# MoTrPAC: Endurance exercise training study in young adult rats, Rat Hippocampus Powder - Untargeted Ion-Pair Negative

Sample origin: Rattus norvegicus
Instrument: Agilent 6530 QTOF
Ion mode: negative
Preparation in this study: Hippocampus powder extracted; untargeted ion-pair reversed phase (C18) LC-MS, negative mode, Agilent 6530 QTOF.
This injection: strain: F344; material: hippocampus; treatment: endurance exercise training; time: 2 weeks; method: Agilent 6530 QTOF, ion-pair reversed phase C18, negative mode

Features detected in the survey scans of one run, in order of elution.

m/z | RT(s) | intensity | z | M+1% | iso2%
849.353 | 145 | 1.6e3 | - | - | -
784.295 | 145 | 1.5e3 | - | - | -
595.338 | 145 | 1.5e3 | - | - | -
778.276 | 145 | 1.5e3 | - | - | -
796.247 | 145 | 1.5e3 | - | - | -
588.110 | 145 | 1.3e3 | - | - | -
815.263 | 145 | 1.2e3 | - | - | -
377.123 | 145 | 1.2e3 | - | - | -
689.294 | 145 | 1.2e3 | - | - | -
703.093 | 145 | 1.2e3 | - | - | -
342.986 | 145 | 1.1e3 | - | - | -
630.116 | 145 | 1.0e3 | - | - | -
478.142 | 146 | 3.9e3 | 1 | 29 | -
625.200 | 146 | 3.4e3 | 1 | 49 | -
662.186 | 146 | 2.5e3 | - | - | -
647.183 | 146 | 2.3e3 | 1 | 48 | -
649.192 | 146 | 2.0e3 | - | - | -
707.204 | 146 | 1.8e3 | - | - | -
490.098 | 146 | 1.8e3 | - | - | -
809.243 | 146 | 1.4e3 | - | - | -
574.098 | 146 | 1.3e3 | - | - | -
523.057 | 146 | 1.3e3 | - | - | -
500.125 | 146 | 1.2e3 | - | - | -
560.153 | 146 | 1.1e3 | - | - | -
829.217 | 146 | 1.1e3 | - | - | -
200.057 | 146 | 1.0e3 | - | - | -
509.114 | 147 | 3.8e3 | 1 | 37 | -
472.124 | 147 | 3.3e3 | - | - | -
576.110 | 147 | 3.2e3 | - | - | -
512.079 | 147 | 2.8e3 | 1 | 38 | 43
540.044 | 147 | 2.5e3 | - | - | -
536.057 | 147 | 1.7e3 | - | - | -
412.112 | 147 | 1.7e3 | - | - | -
640.164 | 147 | 1.5e3 | - | - | -
729.187 | 147 | 1.4e3 | - | - | -
696.124 | 147 | 1.4e3 | - | - | -
612.045 | 147 | 1.3e3 | - | - | -
674.138 | 147 | 1.1e3 | - | - | -
738.173 | 147 | 1.1e3 | - | - | -
325.984 | 147 | 1.1e3 | - | - | -
744.189 | 147 | 1.0e3 | - | - | -
360.999 | 148 | 3.1e3 | - | - | -
325.066 | 148 | 2.8e3 | - | - | -
543.049 | 148 | 2.4e3 | - | - | -
572.100 | 148 | 2.1e3 | - | - | -
701.094 | 148 | 1.7e3 | - | - | -
659.138 | 148 | 1.4e3 | - | - | -
416.015 | 148 | 1.0e3 | - | - | -
347.048 | 148 | 9.7e2 | - | - | -
554.127 | 149 | 3.3e3 | - | - | -
560.145 | 149 | 2.0e3 | - | - | -
370.080 | 149 | 1.9e3 | - | - | -
591.117 | 149 | 1.5e3 | - | - | -
378.118 | 149 | 1.4e3 | - | - | -
610.054 | 149 | 1.2e3 | - | - | -
443.001 | 149 | 9.9e2 | - | - | -
401.052 | 150 | 3.1e3 | - | - | -
505.035 | 150 | 2.6e3 | - | - | -
441.007 | 150 | 2.5e3 | - | - | -
117.929 | 150 | 1.8e3 | - | - | -
552.056 | 150 | 1.6e3 | - | - | -
585.098 | 150 | 1.6e3 | - | - | -
134.047 | 150 | 1.6e3 | - | - | -
132.924 | 150 | 1.2e3 | - | - | -
446.067 | 150 | 1.2e3 | - | - | -
618.058 | 150 | 1.0e3 | - | - | -
382.980 | 150 | 1.0e3 | - | - | -
130.945 | 151 | 3.7e3 | - | - | -
423.034 | 151 | 2.1e3 | - | - | -
407.068 | 151 | 1.2e3 | - | - | -
692.048 | 151 | 1.2e3 | - | - | -
483.055 | 152 | 1.7e3 | - | - | -
429.051 | 152 | 1.3e3 | - | - | -
516.990 | 152 | 1.2e3 | - | - | -
565.032 | 152 | 1.2e3 | - | - | -
634.060 | 152 | 1.0e3 | - | - | -
451.981 | 152 | 9.8e2 | - | - | -
523.008 | 153 | 1.6e3 | - | - | -
581.020 | 153 | 1.4e3 | - | - | -
376.099 | 153 | 1.2e3 | - | - | -
463.012 | 154 | 2.1e3 | - | - | -
99.926 | 154 | 1.8e3 | - | - | -
480.983 | 154 | 1.7e3 | - | - | -
703.003 | 155 | 1.0e3 | - | - | -
392.965 | 155 | 9.8e2 | - | - | -
638.973 | 156 | 1.9e3 | 1 | 35 | -
558.967 | 156 | 1.6e3 | - | - | -
738.955 | 156 | 1.1e3 | - | - | -
556.970 | 157 | 2.4e3 | - | - | -
456.995 | 157 | 1.4e3 | - | - | -
620.998 | 157 | 1.4e3 | - | - | -
498.985 | 157 | 1.3e3 | - | - | -
656.955 | 157 | 1.3e3 | - | - | -
516.953 | 157 | 1.2e3 | - | - | -
576.940 | 157 | 1.1e3 | - | - | -
562.987 | 158 | 1.4e3 | - | - | -
474.968 | 159 | 1.8e3 | - | - | -
299.006 | 159 | 1.5e3 | - | - | -
1051.947 | 159 | 1.4e3 | - | - | -
616.927 | 159 | 1.1e3 | - | - | -
538.999 | 160 | 1.5e3 | - | - | -
574.950 | 160 | 1.4e3 | - | - | -
598.957 | 160 | 1.2e3 | - | - | -
714.956 | 160 | 1.1e3 | - | - | -
720.975 | 160 | 1.1e3 | - | - | -
1079.938 | 160 | 9.8e2 | - | - | -
217.003 | 161 | 2.4e3 | - | - | -
480.986 | 162 | 2.0e3 | - | - | -
374.992 | 162 | 1.2e3 | - | - | -
381.009 | 163 | 1.5e3 | - | - | -
614.921 | 163 | 1.1e3 | - | - | -
505.002 | 190 | 1.1e3 | - | - | -
580.985 | 191 | 1.2e3 | - | - | -
558.962 | 193 | 9.8e2 | - | - | -
516.954 | 194 | 1.5e3 | - | - | -
159.940 | 194 | 1.1e3 | - | - | -
141.017 | 194 | 1.0e3 | - | - | -
498.982 | 198 | 1.1e3 | - | - | -
381.010 | 199 | 1.1e3 | - | - | -
117.929 | 199 | 1.1e3 | - | - | -
638.974 | 200 | 1.0e3 | - | - | -
299.006 | 200 | 9.8e2 | - | - | -
119.036 | 205 | 1.0e3 | - | - | -
216.854 | 206 | 2.5e3 | - | - | -
118.926 | 207 | 1.1e3 | - | - | -
158.939 | 208 | 3.9e3 | - | - | -
422.997 | 208 | 1.3e3 | - | - | -
234.976 | 208 | 1.1e3 | - | - | -
574.947 | 209 | 9.7e2 | - | - | -
102.976 | 213 | 1.5e3 | - | - | -
522.062 | 216 | 1.2e3 | - | - | -
700.047 | 216 | 1.1e3 | 1 | 69 | -
617.099 | 220 | 1.1e3 | - | - | -
478.099 | 221 | 1.3e3 | - | - | -
247.972 | 221 | 1.2e3 | - | - | -
165.960 | 222 | 2.0e3 | - | - | -
213.966 | 222 | 1.3e3 | - | - | -
131.916 | 222 | 1.3e3 | - | - | -
100.934 | 223 | 2.9e3 | - | - | -
216.962 | 223 | 1.9e3 | - | - | -
148.051 | 223 | 1.2e3 | - | - | -
133.923 | 224 | 1.2e3 | - | - | -
351.014 | 224 | 9.9e2 | - | - | -
346.013 | 225 | 1.3e3 | - | - | -
243.977 | 225 | 1.3e3 | - | - | -
293.099 | 226 | 1.6e3 | - | - | -
98.025 | 226 | 1.4e3 | - | - | -
202.982 | 226 | 1.1e3 | - | - | -
1067.047 | 226 | 1.1e3 | - | - | -
227.961 | 227 | 4.2e3 | - | - | -
315.081 | 227 | 2.7e3 | - | - | -
267.073 | 227 | 2.2e3 | - | - | -
678.064 | 227 | 1.6e3 | - | - | -
436.109 | 227 | 1.4e3 | - | - | -
349.019 | 229 | 1.9e3 | 1 | 18 | -
247.974 | 229 | 1.0e3 | - | - | -
181.976 | 231 | 1.4e3 | - | - | -
700.045 | 235 | 1.0e3 | - | - | -
537.028 | 235 | 1.0e3 | - | - | -
515.045 | 236 | 1.4e3 | - | - | -
1116.001 | 237 | 1.9e3 | 1 | 39 | -
353.029 | 237 | 1.8e3 | - | - | -
1067.045 | 237 | 1.3e3 | - | - | -
337.063 | 237 | 1.2e3 | - | - | -
1023.975 | 238 | 1.2e3 | - | - | -
534.017 | 238 | 1.1e3 | - | - | -
718.018 | 238 | 1.1e3 | - | - | -
522.063 | 238 | 1.0e3 | - | - | -
722.028 | 239 | 1.1e3 | 1 | 74 | -
130.945 | 245 | 1.5e3 | - | - | -
158.939 | 246 | 4.1e3 | 1 | 15 | -
102.976 | 248 | 1.3e3 | - | - | -
217.003 | 249 | 1.1e3 | - | - | -
199.851 | 250 | 1.3e3 | - | - | -
194.907 | 250 | 1.2e3 | - | - | -
216.853 | 251 | 1.6e3 | - | - | -
415.121 | 255 | 1.9e3 | 1 | 20 | -
1023.981 | 256 | 3.3e3 | - | - | -
941.008 | 256 | 2.3e3 | - | - | -
1122.956 | 256 | 1.5e3 | - | - | -
601.070 | 256 | 1.5e3 | 1 | 42 | -
698.210 | 256 | 1.5e3 | - | - | -
317.981 | 256 | 1.4e3 | - | - | -
1035.935 | 256 | 1.4e3 | - | - | -
1155.982 | 256 | 1.2e3 | - | - | -
436.052 | 257 | 4.6e3 | 1 | 24 | -
229.960 | 257 | 1.2e3 | - | - | -
100.934 | 258 | 3.5e3 | - | - | -
320.988 | 258 | 2.4e3 | 1 | 22 | 31
144.977 | 258 | 1.6e3 | - | - | -
639.974 | 258 | 1.2e3 | - | - | -
458.037 | 258 | 1.1e3 | - | - | -
125.965 | 259 | 3.9e3 | - | - | -
622.001 | 259 | 1.5e3 | 1 | 33 | -
88.041 | 259 | 1.5e3 | - | - | -
169.954 | 259 | 1.0e3 | - | - | -
636.965 | 259 | 1.0e3 | - | - | -
303.014 | 260 | 1.3e3 | - | - | -
318.987 | 260 | 1.2e3 | - | - | -
133.923 | 261 | 2.1e3 | - | - | -
658.948 | 261 | 1.0e3 | - | - | -
365.135 | 268 | 1.8e3 | - | - | -
498.172 | 269 | 1.6e3 | - | - | -
59.015 | 270 | 1.2e3 | - | - | -
216.854 | 273 | 1.7e3 | - | - | -
199.851 | 275 | 1.1e3 | - | - | -
1034.990 | 277 | 1.2e3 | - | - | -
159.941 | 279 | 1.3e3 | - | - | -
130.945 | 280 | 2.8e3 | - | - | -
217.004 | 280 | 1.3e3 | - | - | -
404.063 | 281 | 1.2e3 | - | - | -
442.082 | 281 | 1.2e3 | - | - | -
351.133 | 281 | 1.0e3 | - | - | -
580.025 | 282 | 1.4e3 | - | - | -
164.073 | 282 | 1.3e3 | - | - | -
445.090 | 282 | 1.0e3 | - | - | -
498.023 | 282 | 1.0e3 | - | - | -
419.028 | 282 | 1.0e3 | - | - | -
509.121 | 282 | 9.8e2 | - | - | -
201.957 | 282 | 9.7e2 | - | - | -
982.994 | 283 | 2.2e3 | - | - | -
337.026 | 283 | 1.1e3 | - | - | -
141.017 | 284 | 1.5e3 | - | - | -
504.042 | 285 | 1.0e3 | - | - | -
117.928 | 285 | 9.8e2 | - | - | -
102.976 | 286 | 2.5e3 | - | - | -
118.925 | 288 | 2.3e3 | - | - | -
480.988 | 288 | 1.1e3 | - | - | -
966.001 | 289 | 1.8e3 | - | - | -
941.006 | 290 | 1.1e3 | - | - | -
1033.988 | 291 | 3.5e3 | - | - | -
652.179 | 291 | 1.2e3 | 1 | 43 | -
634.153 | 292 | 1.4e3 | - | - | -
585.072 | 292 | 1.1e3 | - | - | -
428.027 | 294 | 4.3e3 | - | - | -
488.104 | 294 | 3.2e3 | - | - | -
569.103 | 295 | 4.0e3 | - | - | -
975.207 | 295 | 4.0e3 | 1 | 28 | -
603.041 | 296 | 1.3e3 | - | - | -
1075.132 | 296 | 1.1e3 | - | - | -
474.967 | 296 | 1.0e3 | - | - | -
997.188 | 297 | 1.8e3 | - | - | -
627.017 | 297 | 1.6e3 | - | - | -
660.054 | 297 | 1.5e3 | 1 | 52 | -
383.116 | 297 | 1.4e3 | - | - | -
601.040 | 297 | 1.1e3 | - | - | -
570.106 | 298 | 1.0e3 | - | - | -
645.089 | 299 | 2.1e3 | 1 | 30 | -
447.922 | 301 | 1.1e3 | - | - | -
511.951 | 306 | 1.1e3 | - | - | -
523.906 | 306 | 9.7e2 | - | - | -
217.003 | 308 | 1.9e3 | - | - | -
529.925 | 309 | 1.8e3 | - | - | -
291.989 | 309 | 1.0e3 | - | - | -
940.001 | 311 | 3.3e3 | - | - | -
425.082 | 311 | 1.5e3 | - | - | -
543.022 | 312 | 1.9e3 | - | - | -
134.895 | 312 | 1.8e3 | - | - | -
234.976 | 312 | 1.1e3 | - | - | -
365.919 | 312 | 1.0e3 | - | - | -
467.035 | 313 | 2.2e3 | - | - | -
891.113 | 315 | 4.0e3 | 1 | 27 | -
557.986 | 315 | 1.7e3 | - | - | -
579.971 | 315 | 1.4e3 | - | - | -
913.096 | 315 | 1.3e3 | - | - | -
119.036 | 316 | 1.7e3 | - | - | -
544.979 | 317 | 2.1e3 | 1 | 44 | -
558.991 | 317 | 1.1e3 | - | - | -
929.063 | 317 | 1.0e3 | - | - | -
527.923 | 317 | 9.9e2 | - | - | -
593.951 | 319 | 9.7e2 | - | - | -
779.118 | 323 | 1.1e3 | - | - | -
333.059 | 324 | 2.1e3 | - | - | -
135.030 | 327 | 2.7e3 | - | - | -
241.012 | 328 | 2.0e3 | - | - | -
435.958 | 333 | 4.2e3 | 1 | 25 | -
595.935 | 333 | 2.0e3 | - | - | -
449.975 | 333 | 1.5e3 | - | - | -
547.083 | 334 | 4.0e3 | 1 | 22 | -
417.948 | 334 | 2.3e3 | 1 | 25 | -
469.036 | 334 | 2.1e3 | - | - | -
517.977 | 334 | 2.1e3 | - | - | -
569.066 | 334 | 1.7e3 | - | - | -
369.006 | 334 | 1.2e3 | - | - | -
465.065 | 334 | 3.9e3 | - | - | -
696.975 | 334 | 1.2e3 | - | - | -
449.070 | 335 | 2.9e3 | - | - | -
189.004 | 335 | 2.0e3 | - | - | -
89.025 | 335 | 1.7e3 | - | - | -
471.053 | 335 | 1.4e3 | - | - | -
578.128 | 335 | 1.2e3 | - | - | -
117.019 | 335 | 1.2e3 | - | - | -
499.968 | 336 | 2.3e3 | - | - | -
628.883 | 336 | 2.2e3 | - | - | -
347.025 | 336 | 2.1e3 | - | - | -
422.928 | 336 | 1.5e3 | - | - | -
304.079 | 336 | 1.5e3 | - | - | -
597.945 | 336 | 1.2e3 | - | - | -
447.017 | 336 | 1.1e3 | - | - | -
596.943 | 337 | 3.0e3 | 1 | 39 | -
365.036 | 337 | 1.0e3 | - | - | -
630.899 | 338 | 1.6e3 | - | - | -
794.959 | 338 | 1.2e3 | - | - | -
399.939 | 338 | 1.1e3 | - | - | -
796.970 | 338 | 9.6e2 | - | - | -
723.975 | 340 | 2.3e3 | - | - | -
142.999 | 340 | 2.3e3 | - | - | -
401.953 | 340 | 2.0e3 | - | - | -
632.911 | 340 | 1.3e3 | 1 | 47 | -
828.915 | 340 | 1.1e3 | - | - | -
351.058 | 341 | 1.7e3 | - | - | -
112.988 | 341 | 1.7e3 | - | - | -
99.009 | 341 | 1.5e3 | - | - | -
373.038 | 341 | 1.3e3 | - | - | -
738.202 | 342 | 2.6e3 | 1 | 42 | -
115.004 | 342 | 2.1e3 | - | - | -
491.021 | 342 | 1.2e3 | - | - | -
699.043 | 342 | 1.2e3 | - | - | -
815.041 | 342 | 1.2e3 | - | - | -
895.982 | 342 | 1.1e3 | - | - | -
830.923 | 342 | 1.1e3 | 1 | 50 | -
647.137 | 343 | 2.4e3 | - | - | -
645.123 | 343 | 1.9e3 | 1 | 33 | -
721.963 | 343 | 1.3e3 | 1 | 59 | -
1109.307 | 343 | 1.1e3 | 1 | 71 | -
129.020 | 344 | 3.6e3 | - | - | -
690.023 | 344 | 1.6e3 | 1 | 43 | -
471.105 | 344 | 1.0e3 | - | - | -
141.017 | 344 | 1.0e3 | - | - | -
516.006 | 345 | 1.8e3 | 1 | 28 | -
462.033 | 345 | 1.2e3 | - | - | -
205.034 | 345 | 1.0e3 | - | - | -
174.016 | 347 | 1.2e3 | - | - | -
435.959 | 348 | 2.0e3 | - | - | -
628.881 | 349 | 1.1e3 | - | - | -
367.051 | 351 | 1.6e3 | - | - | -
1023.977 | 352 | 3.2e3 | 1 | 25 | -
383.047 | 352 | 1.2e3 | - | - | -
147.030 | 353 | 3.2e3 | - | - | -
522.107 | 353 | 2.8e3 | - | - | -
87.009 | 353 | 2.2e3 | - | - | -
948.292 | 353 | 2.0e3 | - | - | -
59.014 | 353 | 1.5e3 | - | - | -
535.026 | 353 | 1.3e3 | - | - | -
553.036 | 353 | 1.3e3 | - | - | -
57.035 | 353 | 1.1e3 | - | - | -
540.118 | 353 | 1.1e3 | - | - | -
102.976 | 354 | 3.7e3 | - | - | -
429.059 | 354 | 3.6e3 | - | - | -
1135.333 | 354 | 2.0e3 | 1 | 37 | 23
738.165 | 354 | 1.5e3 | - | - | -
401.057 | 354 | 1.4e3 | - | - | -
310.202 | 354 | 1.1e3 | - | - | -
625.139 | 355 | 4.6e3 | - | - | -
316.035 | 355 | 2.7e3 | - | - | -
314.019 | 355 | 1.2e3 | - | - | -
504.052 | 356 | 2.9e3 | - | - | -
800.003 | 356 | 2.8e3 | - | - | -
624.013 | 356 | 2.2e3 | 1 | 45 | -
680.044 | 357 | 4.6e3 | 1 | 21 | -
722.989 | 357 | 4.5e3 | 1 | 20 | -
541.788 | 357 | 4.4e3 | - | - | -
526.825 | 357 | 4.4e3 | - | - | -
443.813 | 357 | 2.6e3 | - | - | -
820.965 | 357 | 2.4e3 | - | - | -
428.848 | 357 | 2.4e3 | - | - | -
1017.971 | 357 | 2.0e3 | - | - | -
396.000 | 357 | 2.0e3 | - | - | -
778.023 | 357 | 1.7e3 | - | - | -
444.819 | 357 | 1.7e3 | - | - | -
759.722 | 357 | 1.4e3 | - | - | -
446.820 | 357 | 1.2e3 | - | - | -
888.631 | 358 | 3.9e3 | - | - | -
684.830 | 358 | 3.2e3 | - | - | -
737.742 | 358 | 2.5e3 | - | - | -
512.836 | 358 | 2.2e3 | - | - | -
790.655 | 358 | 2.1e3 | - | - | -
414.858 | 358 | 2.1e3 | - | - | -
782.809 | 358 | 1.5e3 | - | - | -
242.033 | 359 | 3.2e3 | - | - | -
388.064 | 359 | 1.8e3 | - | - | -
196.950 | 359 | 1.5e3 | - | - | -
706.813 | 359 | 1.3e3 | - | - | -
610.812 | 359 | 1.2e3 | - | - | -
804.788 | 359 | 9.8e2 | - | - | -
618.162 | 360 | 3.5e3 | - | - | -
314.905 | 360 | 3.0e3 | - | - | -
716.137 | 360 | 2.9e3 | - | - | -
510.859 | 360 | 2.7e3 | - | - | -
608.836 | 360 | 1.2e3 | - | - | -
544.798 | 360 | 1.1e3 | - | - | -
412.883 | 361 | 4.0e3 | - | - | -
836.098 | 361 | 1.9e3 | - | - | -
630.818 | 362 | 4.3e3 | - | - | -
728.795 | 362 | 1.8e3 | - | - | -
216.928 | 362 | 1.1e3 | - | - | -
858.704 | 362 | 1.0e3 | - | - | -
532.841 | 363 | 4.0e3 | - | - | -
842.737 | 363 | 3.6e3 | - | - | -
848.751 | 363 | 1.4e3 | - | - | -
